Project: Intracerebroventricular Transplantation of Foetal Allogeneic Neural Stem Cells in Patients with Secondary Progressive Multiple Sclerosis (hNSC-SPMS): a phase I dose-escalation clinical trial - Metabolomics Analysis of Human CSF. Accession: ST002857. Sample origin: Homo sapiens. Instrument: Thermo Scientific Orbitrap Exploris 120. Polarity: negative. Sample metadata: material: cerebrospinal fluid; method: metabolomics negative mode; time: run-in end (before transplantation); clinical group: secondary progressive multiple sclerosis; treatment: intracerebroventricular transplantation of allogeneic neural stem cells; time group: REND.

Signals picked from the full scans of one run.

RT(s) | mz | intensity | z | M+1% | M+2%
149 | 392.317 | 9.7e4 | - | - | -
149 | 95.952 | 7.3e4 | - | - | -
149 | 373.063 | 7.2e4 | - | - | -
149 | 404.293 | 6.5e4 | - | - | -
149 | 583.083 | 2.5e5 | - | - | -
149 | 463.113 | 2.5e5 | - | - | -
149 | 357.068 | 2.2e5 | - | - | -
149 | 775.202 | 1.9e5 | 1 | 69 | 60
149 | 379.050 | 1.2e5 | - | - | -
149 | 353.200 | 9.8e4 | - | - | -
149 | 168.989 | 8.8e4 | - | - | -
149 | 379.245 | 7.8e4 | - | - | -
149 | 439.069 | 7.8e4 | - | - | -
149 | 612.386 | 7.7e4 | - | - | -
149 | 221.121 | 3.2e5 | - | - | -
149 | 271.228 | 3.1e5 | - | - | -
149 | 226.007 | 2.5e5 | - | - | -
149 | 376.024 | 1.4e5 | - | - | -
149 | 161.914 | 1.2e5 | - | - | -
149 | 269.212 | 1.2e5 | - | - | -
149 | 835.168 | 1.2e5 | - | - | -
149 | 351.052 | 1.1e5 | - | - | -
149 | 520.393 | 7.9e4 | - | - | -
149 | 377.021 | 7.6e4 | - | - | -
149 | 391.091 | 7.4e4 | - | - | -
150 | 351.203 | 4.0e5 | - | - | -
150 | 136.892 | 2.6e5 | - | - | -
150 | 467.123 | 1.1e5 | - | - | -
150 | 471.264 | 1.0e5 | - | - | -
150 | 649.052 | 1.0e5 | - | - | -
150 | 226.011 | 9.0e4 | - | - | -
150 | 747.117 | 8.8e4 | - | - | -
150 | 397.254 | 8.1e4 | - | - | -
150 | 445.085 | 6.0e5 | 1 | 36 | -
150 | 327.094 | 3.6e5 | - | - | -
150 | 451.058 | 2.1e5 | - | - | -
150 | 485.271 | 7.4e4 | - | - | -
150 | 645.130 | 1.3e6 | 1 | 50 | 60
150 | 357.014 | 1.1e6 | 1 | 23 | 14
150 | 559.039 | 1.1e6 | 1 | 34 | 53
150 | 376.297 | 6.5e5 | - | - | -
150 | 493.070 | 6.2e5 | 1 | 33 | 22
150 | 510.060 | 5.3e5 | 1 | 39 | 18
150 | 524.062 | 4.5e5 | - | - | -
150 | 487.034 | 3.9e5 | - | - | -
150 | 579.125 | 3.6e5 | 1 | 38 | 32
150 | 586.058 | 2.2e5 | - | - | -
150 | 367.215 | 2.1e5 | - | - | -
150 | 613.076 | 2.0e5 | 1 | 37 | -
150 | 672.149 | 1.9e5 | 1 | 54 | 37
150 | 180.034 | 1.7e5 | - | - | -
150 | 275.036 | 1.6e5 | - | - | -
150 | 223.082 | 9.5e4 | - | - | -
150 | 159.066 | 8.0e4 | - | - | -
150 | 84.951 | 7.8e4 | - | - | -
150 | 871.164 | 7.8e4 | - | - | -
150 | 509.028 | 7.6e4 | - | - | -
150 | 590.339 | 7.1e4 | - | - | -
151 | 341.174 | 1.1e6 | - | - | -
151 | 417.341 | 4.9e5 | 1 | 33 | -
151 | 259.119 | 3.2e5 | - | - | -
151 | 723.108 | 1.9e5 | 1 | 66 | 99
151 | 705.097 | 1.9e5 | - | - | -
151 | 385.146 | 1.9e5 | - | - | -
151 | 340.203 | 1.4e5 | - | - | -
151 | 393.296 | 1.1e5 | - | - | -
151 | 157.123 | 1.1e5 | - | - | -
151 | 673.079 | 1.0e5 | - | - | -
151 | 709.056 | 8.0e4 | - | - | -
151 | 687.131 | 7.5e4 | - | - | -
151 | 118.970 | 7.1e4 | - | - | -
151 | 555.482 | 8.3e5 | 1 | 36 | -
151 | 263.202 | 8.1e5 | - | - | -
151 | 65.015 | 6.5e5 | - | - | -
151 | 573.091 | 3.4e5 | 1 | 40 | 50
151 | 669.121 | 2.8e5 | 1 | 62 | 49
151 | 593.497 | 2.7e5 | - | - | -
151 | 525.201 | 2.3e5 | - | - | -
151 | 227.004 | 2.1e5 | - | - | -
151 | 600.110 | 1.6e5 | - | - | -
151 | 699.578 | 1.3e5 | - | - | -
151 | 707.095 | 1.1e5 | - | - | -
151 | 156.912 | 1.0e5 | - | - | -
151 | 277.033 | 8.5e4 | - | - | -
151 | 531.391 | 8.2e4 | - | - | -
151 | 174.887 | 7.4e4 | - | - | -
151 | 597.081 | 5.7e5 | 1 | 42 | 35
151 | 633.058 | 4.7e5 | 1 | 42 | 50
151 | 366.222 | 4.1e5 | 1 | 21 | -
151 | 343.171 | 4.0e5 | 1 | 18 | -
151 | 633.459 | 1.9e5 | - | - | -
151 | 299.202 | 1.7e5 | - | - | -
151 | 307.189 | 1.7e5 | - | - | -
151 | 677.549 | 1.6e5 | - | - | -
151 | 277.184 | 1.0e5 | - | - | -
151 | 653.459 | 7.1e4 | - | - | -
151 | 179.056 | 6.9e4 | - | - | -
151 | 256.236 | 1.3e5 | - | - | -
151 | 809.043 | 1.2e5 | - | - | -
151 | 377.290 | 1.1e5 | - | - | -
